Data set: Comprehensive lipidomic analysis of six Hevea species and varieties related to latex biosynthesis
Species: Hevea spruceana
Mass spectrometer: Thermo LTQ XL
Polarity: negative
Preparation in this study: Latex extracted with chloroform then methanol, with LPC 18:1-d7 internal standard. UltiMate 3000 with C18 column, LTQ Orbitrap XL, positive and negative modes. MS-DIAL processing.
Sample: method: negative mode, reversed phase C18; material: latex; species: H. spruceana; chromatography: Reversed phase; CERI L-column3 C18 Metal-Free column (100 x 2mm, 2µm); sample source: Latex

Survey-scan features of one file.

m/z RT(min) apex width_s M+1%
699.5 18.93 3.9e4 38 50
767.5 18.93 7.0e3 30 -
784.5 18.93 5.4e3 30 -
819.4 18.93 2.4e3 26 -
814.6 19.12 1.3e4 18 52
831.6 19.12 8.2e3 13 -
804.6 19.12 7.4e3 18 45
768.6 19.12 4.9e3 25 -
797.6 19.17 2.3e3 25 -
727.5 19.29 2.2e3 18 -
686.1 19.29 2.0e3 22 -
555.4 19.34 9.7e3 15 -
1146.0 19.34 2.5e3 152 -
501.1 19.41 1.1e4 187 -
697.5 19.46 4.7e3 44 -
517.1 19.53 2.9e3 59 -
991.7 19.65 3.1e4 18 55
1059.6 19.65 5.7e3 14 -
701.5 19.89 2.0e4 32 41
928.6 19.89 5.2e3 17 -
769.5 19.89 3.4e3 24 -
860.6 19.96 2.1e4 20 60
814.6 19.96 1.4e4 17 -
850.6 19.96 1.3e4 20 -
877.6 19.96 8.7e3 21 -
637.1 19.96 5.7e3 70 -
1001.2 19.96 2.6e3 48 -
250.1 19.96 2.4e3 42 -
485.3 20.16 5.0e3 89 -
425.1 20.24 4.3e3 102 -
501.1 20.30 1.2e4 66 -
789.2 20.35 1.8e4 168 -
249.1 20.35 1.6e4 123 -
842.6 20.35 1.0e4 19 38
832.6 20.35 4.1e3 15 -
864.6 20.49 7.4e3 18 -
874.7 20.55 1.4e4 18 63
891.7 20.55 8.9e3 15 -
543.1 20.55 4.7e3 66 -
503.1 20.67 2.5e3 91 -
1262.7 20.73 2.6e3 136 -
881.2 20.76 6.6e3 202 -
695.5 20.81 6.1e3 14 -
1019.7 20.81 3.1e3 14 -
1190.6 20.81 1.8e3 26 -
233.2 20.96 6.4e3 191 -
856.7 20.96 4.3e3 17 -
642.1 20.96 2.3e3 69 -
888.7 21.13 6.6e4 21 54
905.7 21.13 3.6e4 17 47
878.6 21.13 3.5e4 17 55
842.7 21.13 2.3e4 17 50
956.7 21.13 1.3e4 17 56
940.6 21.13 6.4e3 17 -
1262.7 21.20 2.2e3 17 -
1122.3 21.40 2.8e3 156 -
737.6 21.44 4.3e3 22 -
715.2 21.44 3.9e3 101 -
543.1 21.51 5.6e3 259 -
824.7 21.51 5.0e3 20 -
938.7 21.51 4.9e3 20 -
729.2 21.51 2.8e3 30 -
870.7 21.58 1.9e4 16 61
860.6 21.58 9.7e3 22 57
887.7 21.58 8.8e3 18 -
654.6 21.58 7.5e3 15 -
902.7 21.63 1.8e4 15 47
701.6 21.63 4.0e3 40 -
892.7 21.70 1.0e4 15 51
919.7 21.70 9.8e3 15 -
249.1 21.77 1.6e4 49 -
790.2 21.84 1.3e4 176 -
641.1 21.87 7.1e3 262 -
874.7 21.95 3.3e3 16 -
685.2 21.98 3.6e3 373 -
789.2 22.03 2.5e4 100 -
1146.0 22.03 2.2e3 37 -
1002.3 22.10 2.2e3 29 -
704.6 22.15 1.0e4 11 -
668.6 22.15 1.0e4 11 -
916.7 22.22 1.6e4 20 57
743.6 22.22 1.3e4 15 -
726.6 22.22 1.1e4 15 -
680.6 22.22 1.0e4 15 -
716.6 22.22 9.3e3 15 -
870.7 22.22 3.8e3 15 -
924.7 22.36 1.2e4 14 -
941.7 22.36 5.7e3 14 -
791.2 22.50 5.5e3 92 -
1262.7 22.50 2.4e3 91 -
686.2 22.53 2.1e3 66 -
593.2 22.60 1.1e4 29 -
898.7 22.60 3.8e3 13 -
1247.8 22.65 6.0e3 19 91
728.6 22.72 3.4e4 15 43
718.6 22.72 3.4e4 15 48
745.6 22.72 3.1e4 15 45
682.6 22.72 2.9e4 15 55
1190.6 22.72 2.4e3 36 -
233.2 22.79 5.6e3 41 -
